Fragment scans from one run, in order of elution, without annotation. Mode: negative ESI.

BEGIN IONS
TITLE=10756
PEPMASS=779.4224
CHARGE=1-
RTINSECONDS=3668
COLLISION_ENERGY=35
423.4796 3
425.1611 2
451.4465 20
469.4380 3
471.4646 46
479.4137 3
511.5912 5
513.4199 7
539.5934 4
541.4349 5
549.6224 2
566.6541 2
567.4399 14
585.4785 6
614.3290 2
629.5128 100
647.4230 5
674.9355 2
690.4852 3
735.5198 9
749.0634 4
760.7199 5
761.6191 2
762.3197 3
END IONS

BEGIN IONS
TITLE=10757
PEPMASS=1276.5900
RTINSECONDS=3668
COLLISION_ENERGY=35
864.5790 5
865.6134 5
925.4639 9
926.5792 6
968.6425 8
969.4978 10
1008.5521 6
1009.6268 12
1010.4661 6
1011.3649 10
1026.5359 9
1027.5104 25
1028.5043 5
1045.4319 24
1046.5686 8
1053.4668 7
1063.4996 5
1069.5029 9
1086.7129 5
1087.5913 12
1095.5042 14
1096.6301 5
1191.6238 5
1214.8601 5
1215.5813 25
1216.5187 7
1233.4685 100
1234.6437 23
END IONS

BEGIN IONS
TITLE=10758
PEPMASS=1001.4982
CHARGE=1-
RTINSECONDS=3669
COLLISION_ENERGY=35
441.9485 10
571.5302 34
707.5533 20
712.7625 20
739.5008 9
748.6122 21
766.3336 11
779.6090 14
789.1925 9
793.5886 22
839.1831 16
842.2415 15
873.4950 12
902.5687 13
932.4467 10
936.4655 9
943.7841 13
948.0183 16
958.4170 11
959.6752 47
971.3804 15
972.6741 69
973.6646 100
981.6776 14
983.5564 15
984.8979 69
985.6251 69
987.9309 26
END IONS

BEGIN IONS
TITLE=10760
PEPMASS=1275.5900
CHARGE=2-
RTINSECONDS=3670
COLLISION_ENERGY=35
864.4419 9
882.5227 10
924.5134 13
967.4772 7
968.4233 15
969.5117 6
1008.5389 10
1009.5742 11
1010.4094 8
1025.5912 12
1026.5100 35
1027.4579 12
1043.6486 8
1044.5244 25
1045.6237 12
1052.4446 6
1062.5908 8
1068.4775 15
1086.5402 17
1087.5420 8
1094.4912 15
1095.3887 8
1104.5872 6
1214.5952 29
1215.6569 12
1231.4954 12
1232.5591 100
1233.5159 50
END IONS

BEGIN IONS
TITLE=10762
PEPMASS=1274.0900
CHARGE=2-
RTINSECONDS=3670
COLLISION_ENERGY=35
863.4059 13
871.4816 7
877.4111 5
881.4777 7
899.5145 6
923.4585 14
949.4525 4
967.4541 25
989.6542 6
990.8037 4
1007.4576 18
1009.4169 18
1025.4580 47
1043.5529 34
1051.5220 12
1061.5011 9
1067.4833 10
1085.5439 23
1093.5083 25
1103.4438 5
1111.5375 4
1127.5129 6
1189.5909 9
1213.4624 34
1214.5607 6
1231.5112 100
1232.5750 16
1981.8741 46
END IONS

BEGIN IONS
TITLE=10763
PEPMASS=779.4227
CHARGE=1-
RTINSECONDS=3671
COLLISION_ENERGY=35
373.3433 3
395.3885 3
407.5007 2
409.2832 5
423.4114 4
451.4197 17
471.4274 37
539.5544 10
567.4952 7
569.7560 3
629.4464 100
647.7435 7
717.6422 5
734.3593 5
735.4705 16
761.4337 7
763.5560 2
769.8706 3
770.5272 4
END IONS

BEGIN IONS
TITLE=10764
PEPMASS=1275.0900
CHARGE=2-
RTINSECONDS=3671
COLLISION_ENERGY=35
750.6130 6
864.5603 6
923.7117 5
924.6167 6
967.4545 6
968.4995 15
990.5856 5
1007.6075 5
1008.6425 10
1009.6301 6
1010.4767 5
1025.5884 12
1026.5254 31
1043.5681 10
1044.5015 26
1052.5782 6
1062.6382 7
1067.8331 5
1068.5735 12
1085.3719 4
1086.4432 18
1094.5222 13
1190.5422 9
1213.4539 8
1214.5750 26
1231.4470 18
1232.5342 100
1233.4030 10
END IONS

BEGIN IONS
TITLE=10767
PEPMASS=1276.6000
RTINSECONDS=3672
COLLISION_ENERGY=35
865.6207 11
924.5281 9
925.4618 10
968.5623 16
969.4852 25
991.6188 10
1008.4731 7
1009.4285 20
1010.5533 11
1011.6053 7
1026.7446 11
1027.5466 30
1028.5774 9
1044.5449 11
1045.5375 29
1046.5361 8
1053.4402 13
1063.5924 9
1069.3843 16
1070.4764 7
1086.9927 10
1087.6388 23
1095.5049 15
1215.4943 29
1216.6044 12
1232.9425 33
1233.5906 100
1234.5652 32
END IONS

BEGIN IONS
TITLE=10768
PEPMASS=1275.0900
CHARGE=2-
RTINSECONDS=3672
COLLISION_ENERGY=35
863.4402 6
864.4061 10
878.1011 6
923.5504 9
924.5325 14
967.4674 8
968.4883 15
990.5078 8
1008.5470 10
1010.3452 13
1025.6085 12
1026.5342 33
1044.5856 22
1045.4508 7
1052.7299 7
1062.6028 10
1068.5303 14
1085.5370 7
1086.5264 15
1093.3964 7
1094.5221 23
1213.9434 14
1214.5898 22
1231.7548 31
1232.5601 100
1233.6758 7
1964.0670 12
1982.8112 44
END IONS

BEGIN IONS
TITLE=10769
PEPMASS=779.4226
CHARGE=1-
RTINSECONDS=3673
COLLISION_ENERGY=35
413.6923 2
423.4597 3
441.5422 3
451.3304 11
452.3771 13
454.6608 3
469.3850 4
471.4443 52
472.5093 25
539.5282 5
540.4999 3
549.5967 2
554.4590 2
567.4266 11
568.5113 7
569.3474 3
585.4837 6
586.6213 5
611.3794 5
621.3181 4
629.3997 100
630.5452 77
647.3107 3
648.4538 7
720.2402 3
736.5020 22
750.5081 3
762.3131 9
END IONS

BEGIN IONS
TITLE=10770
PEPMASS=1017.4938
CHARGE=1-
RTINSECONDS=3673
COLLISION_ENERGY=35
488.1790 32
494.5605 21
533.2747 11
537.4390 15
549.3146 15
597.7231 9
631.6144 27
642.4319 14
676.4252 7
690.7076 30
691.7869 11
790.7870 13
798.2804 9
802.5142 31
843.1823 28
858.5032 17
859.8058 9
868.5054 23
900.6863 13
902.6426 7
916.3127 26
919.7697 18
973.0459 100
973.6885 55
978.6963 12
986.0642 22
987.8357 34
999.0834 64
END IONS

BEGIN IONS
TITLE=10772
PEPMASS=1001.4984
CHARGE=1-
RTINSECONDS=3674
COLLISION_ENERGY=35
479.3654 11
568.7269 10
574.4032 11
591.6864 16
627.6776 20
633.7152 18
641.5070 20
652.7324 20
659.5966 20
669.3004 10
675.8237 20
708.7701 12
731.8220 9
788.6012 14
793.5052 15
817.5032 27
839.6677 9
861.5981 9
918.7904 33
928.9402 11
955.5782 14
956.2686 13
957.5022 10
969.3368 21
970.7969 34
971.5432 26
983.4150 100
984.7024 27
END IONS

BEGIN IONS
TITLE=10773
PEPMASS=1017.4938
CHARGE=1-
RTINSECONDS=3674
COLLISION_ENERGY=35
434.0791 29
454.7552 21
568.1517 21
585.4775 15
611.3085 22
614.4183 16
624.4662 29
627.5355 17
649.3917 17
656.1197 66
666.6726 14
676.4647 27
704.6029 42
754.5278 38
759.5259 100
772.9642 34
794.7693 49
801.9528 22
804.6506 43
807.5614 20
841.9987 29
887.6816 28
888.6152 17
903.6700 15
973.1431 51
986.7706 44
998.1213 51
999.5518 63
END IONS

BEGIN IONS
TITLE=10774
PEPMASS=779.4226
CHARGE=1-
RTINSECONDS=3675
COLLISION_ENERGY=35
451.5287 13
452.4138 6
471.3802 42
472.3893 14
484.2703 3
511.4114 4
512.4386 3
513.3691 3
539.6346 8
541.3050 3
542.5745 4
567.4002 10
568.3226 3
585.2466 4
586.4288 3
629.4363 100
630.5577 46
647.4378 4
648.4122 4
736.4700 7
762.4401 6
770.5331 2
END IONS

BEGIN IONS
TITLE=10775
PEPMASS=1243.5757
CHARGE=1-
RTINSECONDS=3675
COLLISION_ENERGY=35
863.5148 23
871.4469 12
923.5303 39
924.4938 28
949.2565 14
959.5132 12
965.4174 11
966.8485 18
967.5360 87
968.4624 43
977.4872 26
995.4791 58
996.5150 19
1009.3459 84
1010.4417 29
1013.6176 50
1014.6583 30
1031.6272 21
1037.4583 19
1055.5452 39
1056.4709 19
1073.4702 11
1093.4355 90
1094.5797 26
1183.5176 35
1184.6569 18
1201.5294 100
1202.6804 41
END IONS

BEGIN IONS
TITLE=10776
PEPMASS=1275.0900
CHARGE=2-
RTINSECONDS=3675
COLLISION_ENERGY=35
863.6646 6
864.5421 9
877.9333 4
882.5957 5
923.4440 5
924.4773 8
967.3719 8
968.5138 23
990.4570 10
1008.4369 10
1009.2484 6
1010.3660 13
1025.4467 12
1026.5662 35
1043.4822 8
1044.5586 25
1051.5715 5
1052.5908 7
1068.5267 8
1086.3918 14
1094.3894 15
1127.4160 5
1128.5640 5
1190.6356 7
1214.3708 36
1231.8145 28
1232.5969 100
1233.4928 8
END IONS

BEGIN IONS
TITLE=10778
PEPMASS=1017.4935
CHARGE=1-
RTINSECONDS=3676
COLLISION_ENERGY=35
366.1218 14
503.4584 16
614.3303 10
657.6407 13
673.4719 25
675.2393 30
681.4043 19
690.7728 11
733.4084 40
739.3093 14
753.6125 29
765.2203 14
782.4940 11
844.3580 20
886.5453 14
911.5734 21
917.9047 17
942.6398 18
953.3865 10
954.4919 15
955.1653 24
973.0242 23
986.5995 15
987.5594 48
997.4794 15
999.0806 42
999.7250 100
1000.5867 11
END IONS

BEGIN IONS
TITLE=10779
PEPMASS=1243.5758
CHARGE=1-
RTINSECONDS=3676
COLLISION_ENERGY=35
749.4911 15
851.4371 15
863.4254 15
871.6212 16
923.4846 31
924.5021 14
949.2241 15
950.2567 16
959.3840 16
967.4553 100
968.5518 56
977.5679 26
978.5933 15
995.4871 65
996.6399 27
1009.3379 72
1010.4532 31
1013.4044 60
1014.5305 34
1051.4451 16
1055.4772 48
1056.4860 17
1093.5308 70
1094.6249 23
1183.5398 22
1184.6403 31
1201.5708 79
1202.5938 40
END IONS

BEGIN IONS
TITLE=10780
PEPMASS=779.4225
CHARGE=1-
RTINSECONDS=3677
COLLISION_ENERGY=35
395.4464 2
439.4098 3
440.3998 2
451.4501 14
452.4841 5
471.3555 40
472.5270 21
511.4156 2
513.5192 4
539.3661 7
540.5668 5
541.8718 4
567.4248 10
568.5688 3
585.3699 6
629.4758 100
630.4351 50
647.5054 5
648.4335 3
736.3358 5
END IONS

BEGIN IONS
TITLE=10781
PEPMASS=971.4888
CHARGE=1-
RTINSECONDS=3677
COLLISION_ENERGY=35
423.2845 8
439.3891 12
451.5518 11
453.3331 22
469.2972 6
471.4915 26
495.3057 13
539.4299 100
585.5264 9
603.5182 10
611.3384 45
619.6840 4
623.0992 5
629.5435 49
639.4008 4
747.4181 42
809.4841 51
853.5082 4
870.6461 4
897.6085 5
909.0472 7
909.7102 14
926.6455 5
927.6112 7
942.0118 4
952.8115 9
953.4620 62
955.7220 17
END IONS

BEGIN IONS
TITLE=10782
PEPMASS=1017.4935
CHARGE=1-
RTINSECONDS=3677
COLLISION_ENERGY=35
384.2302 12
535.8367 15
567.7729 24
579.0531 15
586.3909 20
700.1554 19
719.6412 24
746.7467 20
812.6528 44
838.5411 18
889.6344 12
900.9290 23
907.5673 30
927.9382 13
928.6218 19
930.9149 52
936.4856 32
955.6890 52
956.5439 40
965.4399 20
974.4574 81
979.5957 13
981.1543 50
987.4613 21
994.5730 24
1000.0190 100
1000.6201 67
1003.4154 37
END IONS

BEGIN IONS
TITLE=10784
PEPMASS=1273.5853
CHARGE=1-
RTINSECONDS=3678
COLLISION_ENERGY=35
719.5359 4
749.4765 6
809.5549 3
845.5181 7
863.4760 11
871.5063 5
877.4990 7
881.5232 7
899.4955 4
905.5328 4
923.5277 12
967.4462 15
989.4576 7
1007.3414 10
1009.5620 5
1025.5233 36
1043.4604 41
1051.5734 7
1061.6278 9
1067.4360 16
1085.4490 17
1093.5076 16
1103.4125 4
1127.5598 4
1171.6099 3
1189.5671 9
1213.5515 31
1231.6252 100
END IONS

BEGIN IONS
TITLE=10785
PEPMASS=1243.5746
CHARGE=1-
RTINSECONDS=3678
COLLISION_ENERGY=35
851.3618 18
863.5270 15
864.5835 13
907.4648 18
923.4979 23
924.5499 17
949.4518 17
950.2950 13
959.6204 19
967.4230 100
968.5070 38
977.4434 18
995.5287 67
996.4789 26
1009.3890 72
1010.4199 24
1013.4924 57
1014.5288 42
1031.5967 20
1037.6034 23
1051.4536 22
1055.5454 18
1093.4707 69
1094.5784 35
1183.5168 33
1184.4336 21
1201.4974 73
1202.6003 38
END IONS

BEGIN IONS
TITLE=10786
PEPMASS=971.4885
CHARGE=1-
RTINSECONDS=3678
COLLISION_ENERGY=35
423.4464 3
439.5387 13
451.4413 15
453.4577 24
469.3359 8
471.4219 29
481.3293 8
495.3483 4
499.2193 5
511.5735 3
539.4692 100
567.2797 5
585.5467 7
611.2930 31
629.4805 48
647.4629 9
743.3837 3
747.4190 27
765.5918 6
771.2511 4
791.3521 11
809.6383 49
891.6817 8
909.4144 40
927.4935 11
939.8306 4
940.8209 4
953.4013 73
END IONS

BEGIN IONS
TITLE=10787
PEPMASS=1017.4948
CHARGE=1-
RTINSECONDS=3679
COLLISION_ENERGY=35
390.3677 21
497.2824 23
549.3417 50
568.2299 15
635.4261 19
713.5963 12
755.3218 12
764.5795 16
775.8541 36
807.6017 100
808.8391 55
809.8976 26
821.5061 19
840.7966 14
859.6008 13
889.4683 26
901.3856 19
903.3887 13
931.4049 12
945.9077 12
953.6394 15
973.8589 32
974.5182 76
982.7057 29
986.9307 34
994.6908 14
1000.3235 85
1004.2412 17
END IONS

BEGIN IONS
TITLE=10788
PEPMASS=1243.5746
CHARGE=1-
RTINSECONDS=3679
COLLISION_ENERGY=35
864.5150 24
924.4772 49
925.4513 21
960.5299 19
966.4373 22
967.5836 57
968.4916 99
969.4989 26
978.5289 22
995.8649 37
996.5476 71
997.5902 27
1009.3677 20
1010.3527 70
1011.3561 17
1013.5103 17
1014.5586 66
1015.5471 24
1038.4343 19
1056.5076 39
1057.7141 18
1094.4934 86
1095.5674 37
1184.6007 37
1185.5381 18
1202.5183 100
1203.5103 41
1226.5994 17
END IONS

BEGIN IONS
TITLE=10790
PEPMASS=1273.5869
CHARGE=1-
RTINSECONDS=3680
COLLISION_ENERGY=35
541.5858 2
719.2108 3
749.4045 5
809.4164 2
845.5178 3
863.5234 12
871.5625 3
877.5186 7
881.5529 8
923.3717 14
967.4215 21
989.5787 8
1007.5540 13
1009.4625 13
1025.4655 35
1043.5649 33
1051.4360 7
1061.5190 8
1067.5220 7
1085.4037 17
1093.6313 14
1103.3336 4
1111.4678 3
1127.4946 3
1145.5410 3
1189.5167 5
1213.6282 27
1231.4977 100
END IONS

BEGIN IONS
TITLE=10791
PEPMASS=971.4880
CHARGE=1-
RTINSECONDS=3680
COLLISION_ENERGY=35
383.1777 4
405.4351 2
423.3727 6
439.4973 4
451.4957 15
453.3986 3
471.5300 24
499.4700 2
539.5209 100
567.4537 3
585.3605 6
611.3834 32
629.5449 44
647.5693 8
729.5909 3
747.3884 21
757.4011 3
765.2470 2
776.4588 2
791.5574 11
809.5096 45
876.1154 3
909.4955 37
926.7597 6
927.5508 7
940.5910 6
949.6570 4
953.3552 69
END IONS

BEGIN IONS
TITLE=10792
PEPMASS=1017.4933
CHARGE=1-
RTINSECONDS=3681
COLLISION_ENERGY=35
453.3060 25
546.5115 36
586.6578 50
623.4213 18
632.3481 28
644.4133 47
677.5444 31
699.3474 24
748.7360 63
752.7269 18
759.5367 21
808.4989 35
827.7250 20
838.1042 29
844.6941 57
871.1248 59
873.6510 22
879.7972 19
887.6112 17
903.8158 53
947.5142 33
973.9895 76
976.6328 27
978.6138 25
981.4989 66
987.3010 40
1000.4431 100
1003.2279 25
END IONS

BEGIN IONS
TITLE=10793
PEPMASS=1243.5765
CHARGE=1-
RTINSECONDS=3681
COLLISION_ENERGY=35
846.3958 11
864.5773 17
872.4001 13
923.4858 15
924.5114 26
950.3405 18
960.5269 12
967.4028 27
968.4854 100
969.5341 27
978.4486 17
995.5591 18
996.5569 59
997.4619 16
1009.6627 16
1010.4386 59
1013.5874 15
1014.5353 69
1015.5338 14
1052.4169 12
1056.4926 25
1093.6541 12
1094.5239 61
1095.6068 18
1184.7609 20
1202.5071 70
1203.4594 38
1226.8260 18
END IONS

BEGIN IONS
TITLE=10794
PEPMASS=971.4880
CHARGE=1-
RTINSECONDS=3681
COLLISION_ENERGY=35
423.3983 9
424.4711 5
439.4783 7
451.4869 16
452.5089 5
453.4211 13
469.3762 5
471.4459 20
472.3601 10
539.4553 100
540.5331 28
585.3981 6
611.4078 37
612.4642 11
629.4557 46
630.5237 15
631.4490 4
647.5021 7
747.3563 22
765.5463 10
791.2891 4
809.4472 34
810.4026 20
909.5316 34
910.5583 13
927.7827 6
953.4287 59
954.5546 43
END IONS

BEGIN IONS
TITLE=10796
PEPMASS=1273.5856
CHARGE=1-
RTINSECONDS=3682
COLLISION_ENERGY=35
719.4315 4
749.5148 4
827.4801 3
845.4150 5
863.5616 13
871.5482 3
877.5409 6
881.5521 5
923.4843 19
925.5529 6
949.5325 6
967.4235 18
989.4597 4
1007.5614 15
1009.4706 13
1025.5375 37
1043.5111 36
1051.5186 12
1061.5601 7
1067.6481 10
1085.5370 25
1093.4705 13
1103.5413 3
1171.3220 3
1189.5978 5
1213.6056 34
1231.5483 100
1254.6479 10
END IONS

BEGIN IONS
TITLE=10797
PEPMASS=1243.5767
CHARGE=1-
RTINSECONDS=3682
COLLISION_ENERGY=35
852.4883 19
864.4728 20
872.6255 19
924.4596 42
925.2562 23
950.3782 19
967.6158 50
968.5554 87
969.5991 23
995.5759 18
996.5159 81
997.4672 26
1010.3959 59
1011.5067 19
1013.7477 23
1014.5647 82
1015.6099 26
1032.5803 16
1038.5726 18
1052.5239 16
1056.5237 46
1057.5498 16
1094.4509 75
1095.4849 25
1184.4255 35
1185.4866 22
1202.5024 100
1203.5693 45
END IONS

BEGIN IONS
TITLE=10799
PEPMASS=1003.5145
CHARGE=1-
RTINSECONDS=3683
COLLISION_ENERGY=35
484.3605 18
501.1398 34
503.3106 11
573.4299 14
593.6812 13
648.6007 9
660.5291 10
665.7719 17
695.9836 10
730.5026 22
787.4844 20
793.7316 13
795.8367 11
839.4342 15
841.5258 22
897.2036 15
915.5563 11
929.7581 28
941.4379 20
958.6378 29
960.8573 9
967.5386 19
969.4663 13
972.6033 89
973.7152 49
984.7256 86
985.4755 100
987.1287 20
END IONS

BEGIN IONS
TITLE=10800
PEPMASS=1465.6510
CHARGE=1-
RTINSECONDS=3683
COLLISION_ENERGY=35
842.7731 6
845.5579 8
941.8761 8
945.4459 9
1081.7742 8
1109.9514 8
1139.7253 8
1180.5657 7
1226.9252 8
1235.5532 10
1267.2803 14
1310.5278 46
1352.5759 25
1376.4125 7
1398.4263 8
1399.2729 32
1405.8883 7
1414.8184 12
1420.4580 10
1421.4623 18
1422.5742 14
1434.7343 14
1437.7589 9
1442.8928 100
1443.7249 21
1444.5585 6
1446.7568 34
1447.8044 9
END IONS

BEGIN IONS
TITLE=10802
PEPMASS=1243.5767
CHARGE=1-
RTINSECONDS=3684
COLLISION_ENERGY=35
719.5822 9
763.3796 7
827.5977 8
851.5896 11
863.5817 24
871.4355 13
905.3024 7
907.2644 10
923.4692 41
925.3643 8
949.4309 14
959.5455 11
965.3948 8
967.5414 100
977.6426 18
995.4846 60
1009.4099 42
1013.6418 51
1031.6641 13
1037.4597 12
1051.2629 9
1055.5918 29
1073.5859 9
1093.5844 55
1159.5889 7
1183.5322 14
1201.5247 70
1224.6311 12
END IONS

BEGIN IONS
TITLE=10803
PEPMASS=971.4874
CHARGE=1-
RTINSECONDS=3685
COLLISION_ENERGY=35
423.4241 10
451.4033 11
453.4429 14
454.5062 6
469.3094 8
471.4578 33
472.4781 9
539.4813 100
540.4051 39
567.4464 5
585.5346 7
611.3196 48
612.4497 15
629.4811 54
630.5118 22
647.3360 10
747.4254 26
748.6470 11
765.4749 9
791.6631 6
809.4897 48
810.5530 29
909.4807 34
910.5889 22
927.5159 11
940.1071 7
953.4556 97
954.5439 53
END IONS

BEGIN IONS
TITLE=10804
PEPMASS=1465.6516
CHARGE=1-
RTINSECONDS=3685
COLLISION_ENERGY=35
778.3030 23
919.3942 9
932.7816 13
941.5077 17
978.8032 10
1051.8358 25
1080.2910 9
1171.6893 9
1186.7563 17
1231.8286 16
1234.8472 17
1290.5856 57
1309.3842 9
1375.6667 9
1400.8687 29
1402.5520 35
1403.6522 33
1419.1486 14
1420.7601 65
1421.5413 50
1422.3022 9
1432.3546 13
1434.1024 17
1437.9993 18
1442.5734 77
1443.2892 31
1446.8722 73
1450.2791 100
END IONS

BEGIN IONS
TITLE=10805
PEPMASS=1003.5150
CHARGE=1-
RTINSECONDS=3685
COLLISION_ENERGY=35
397.3598 12
423.3529 12
532.3440 11
544.2378 11
589.3770 7
592.9606 18
613.8328 16
672.9113 37
676.3375 9
680.7612 9
704.7185 6
726.4521 18
734.5939 47
779.8378 11
819.1360 6
828.6377 8
885.2578 9
919.1160 7
934.6372 18
959.1404 66
959.9209 13
970.9902 11
972.4850 100
973.7531 78
978.9741 7
981.3066 16
985.4285 40
986.5496 25
END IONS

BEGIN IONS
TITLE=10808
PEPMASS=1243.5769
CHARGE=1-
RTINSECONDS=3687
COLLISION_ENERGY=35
587.6089 7
719.3392 9
749.4735 8
809.5233 9
851.5098 13
863.4587 24
871.5176 11
889.4984 7
905.4064 10
907.6033 9
923.4451 39
925.5587 9
949.3418 12
959.6571 16
967.5267 100
977.5344 20
995.5558 66
1009.4771 48
1013.4524 68
1031.5897 17
1037.4009 19
1051.2096 14
1055.4480 28
1073.3247 7
1093.4004 52
1159.5592 8
1183.6396 34
1201.5063 71
END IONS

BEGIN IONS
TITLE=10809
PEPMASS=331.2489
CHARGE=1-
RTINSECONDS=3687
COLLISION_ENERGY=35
127.0329 3
155.0599 2
157.0482 2
171.0808 7
277.3247 2
293.2268 3
295.2462 11
309.3259 2
311.2751 14
313.2418 100
END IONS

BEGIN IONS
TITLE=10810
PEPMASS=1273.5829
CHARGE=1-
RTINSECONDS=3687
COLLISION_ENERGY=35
749.6856 8
863.4094 9
877.4027 7
881.4591 8
923.4253 9
967.4076 21
968.4432 10
989.4860 9
1007.4551 11
1025.5701 32
1026.5859 23
1043.5354 22
1044.5963 23
1051.4647 9
1061.5542 8
1067.5143 12
1068.5479 7
1085.5287 23
1086.6223 8
1093.4966 18
1104.7286 7
1127.5569 20
1169.4979 9
1213.5603 24
1214.7841 13
1231.5640 100
1232.6702 42
1255.7495 7
END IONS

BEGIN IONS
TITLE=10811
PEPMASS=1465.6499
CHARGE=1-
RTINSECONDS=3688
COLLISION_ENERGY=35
946.6309 8
977.7168 14
1041.5344 12
1117.1389 8
1142.8661 20
1203.5183 8
1234.5433 15
1249.1658 20
1250.6578 9
1258.3373 28
1290.4006 10
1304.5267 14
1333.5524 11
1338.8844 18
1347.7866 19
1360.9120 14
1372.4969 8
1391.0231 8
1420.6198 17
1421.3107 34
1422.1337 10
1425.3341 47
1434.2264 35
1435.7128 9
1438.0934 41
1443.2006 100
1446.7264 50
1447.5862 64
END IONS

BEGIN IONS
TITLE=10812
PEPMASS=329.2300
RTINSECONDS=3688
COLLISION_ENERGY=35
171.1203 25
183.1005 17
185.0112 2
195.1746 8
197.2236 2
199.2045 2
201.2293 2
209.2175 3
211.1010 31
229.1841 54
235.2036 2
275.1968 2
291.3218 4
293.2685 31
309.3261 8
311.2745 100
END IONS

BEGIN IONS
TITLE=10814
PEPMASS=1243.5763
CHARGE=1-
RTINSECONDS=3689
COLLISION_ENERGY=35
719.4062 16
791.4230 8
809.4623 9
827.2110 7
845.4506 9
851.4011 18
863.4097 27
869.5658 10
871.4050 13
881.5533 15
923.5162 21
925.3231 16
949.2753 17
959.6084 9
967.5400 100
977.5085 17
995.4797 69
1009.3152 53
1013.4763 50
1031.5807 19
1037.5306 8
1051.3262 13
1055.4187 31
1093.5679 55
1141.3477 7
1183.4346 33
1201.6061 71
1224.8831 19
END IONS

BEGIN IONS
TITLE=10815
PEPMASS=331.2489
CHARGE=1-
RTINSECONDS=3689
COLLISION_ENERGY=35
155.1629 2
157.1357 3
171.0718 7
237.1749 3
277.2851 2
293.3631 2
295.2368 15
311.2713 13
313.2669 100
END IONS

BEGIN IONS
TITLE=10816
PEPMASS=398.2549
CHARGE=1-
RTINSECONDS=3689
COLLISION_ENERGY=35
248.2783 4
311.2158 5
368.2583 100
380.2915 8
END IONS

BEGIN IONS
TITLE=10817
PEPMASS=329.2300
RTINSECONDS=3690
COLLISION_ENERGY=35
139.1241 2
171.0185 29
183.1851 12
195.2112 6
197.0696 3
199.2299 2
201.2050 4
211.1016 42
213.2485 2
229.1546 71
291.3586 7
293.3170 40
309.2853 8
311.2352 100
END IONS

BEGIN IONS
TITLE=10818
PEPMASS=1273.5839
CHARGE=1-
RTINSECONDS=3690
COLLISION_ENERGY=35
845.4919 10
863.4924 12
877.4937 12
923.5031 17
967.5083 25
968.4009 16
1007.4895 25
1009.4696 17
1010.5603 12
1025.4919 42
1026.5493 24
1043.5027 46
1044.5090 30
1051.5127 16
1061.4377 14
1067.4813 18
1085.5137 32
1086.4862 12
1093.4219 25
1094.4893 17
1111.4271 11
1127.4595 12
1213.5859 28
1214.4962 27
1231.0093 12
1231.6240 100
1232.6050 72
1255.8318 25
END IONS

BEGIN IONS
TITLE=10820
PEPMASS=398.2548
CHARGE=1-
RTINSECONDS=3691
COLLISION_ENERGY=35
248.2195 3
311.3733 7
368.3256 100
380.2737 9
END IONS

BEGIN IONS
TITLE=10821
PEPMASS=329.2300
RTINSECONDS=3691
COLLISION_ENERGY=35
171.0665 39
183.1105 14
185.1938 4
193.2088 2
195.0914 4
197.0815 4
199.2165 3
201.1421 5
209.0492 4
211.1579 52
213.1707 3
229.1242 88
285.2703 2
291.2239 4
293.2980 49
309.3040 10
311.2368 100
END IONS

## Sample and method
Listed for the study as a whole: food metagenome, blank sample
Acquired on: LTQ-FT (Thermo Fisher Scientific)
This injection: organism: food metagenome; food: Natto
Study: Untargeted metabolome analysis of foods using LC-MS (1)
